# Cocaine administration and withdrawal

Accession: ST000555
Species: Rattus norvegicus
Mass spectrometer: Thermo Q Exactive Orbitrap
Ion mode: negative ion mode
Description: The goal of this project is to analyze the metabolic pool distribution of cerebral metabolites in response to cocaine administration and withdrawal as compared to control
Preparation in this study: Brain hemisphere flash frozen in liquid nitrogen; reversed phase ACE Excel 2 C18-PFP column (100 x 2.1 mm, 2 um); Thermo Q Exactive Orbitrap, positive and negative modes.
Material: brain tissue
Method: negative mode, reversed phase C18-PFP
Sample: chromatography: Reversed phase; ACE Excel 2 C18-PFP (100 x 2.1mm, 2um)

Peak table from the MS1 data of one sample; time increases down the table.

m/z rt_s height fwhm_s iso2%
933.3 334 8.5e3 4 -
340.3 334 7.9e3 6 -
396.7 334 7.2e3 2 -
614.4 334 6.1e3 2 -
598.6 334 5.6e3 4 -
952.9 334 3.4e4 2 -
560.6 334 3.1e4 42 -
825.9 334 2.8e4 2 -
661.8 334 2.6e4 7 -
926.5 334 2.4e4 4 -
352.4 334 2.4e4 3 -
310.3 334 2.1e4 2 -
184.1 334 2.1e4 8 -
976.6 334 2.1e4 3 -
121.0 334 2.0e4 3 -
938.0 334 2.0e4 4 -
762.6 334 1.8e4 3 -
498.2 334 1.6e4 2 -
113.0 334 1.6e4 6 -
95.0 334 1.6e4 2 -
431.3 334 1.2e4 4 -
627.0 334 1.2e4 3 -
138.2 334 1.2e4 2 -
841.5 334 1.2e4 4 -
994.0 334 1.1e4 3 -
755.5 334 9.7e3 3 -
643.4 334 8.2e3 4 -
813.6 334 7.9e3 2 -
105.0 334 7.1e3 5 -
838.7 334 6.8e3 3 -
599.5 334 6.4e3 5 -
402.4 335 2.9e4 2 -
910.4 335 2.9e4 4 -
764.6 335 2.6e4 4 -
651.5 335 2.4e4 2 -
941.8 335 2.3e4 4 -
480.4 335 2.3e4 3 -
474.4 335 2.2e4 2 -
939.7 335 2.1e4 3 -
963.9 335 2.1e4 2 -
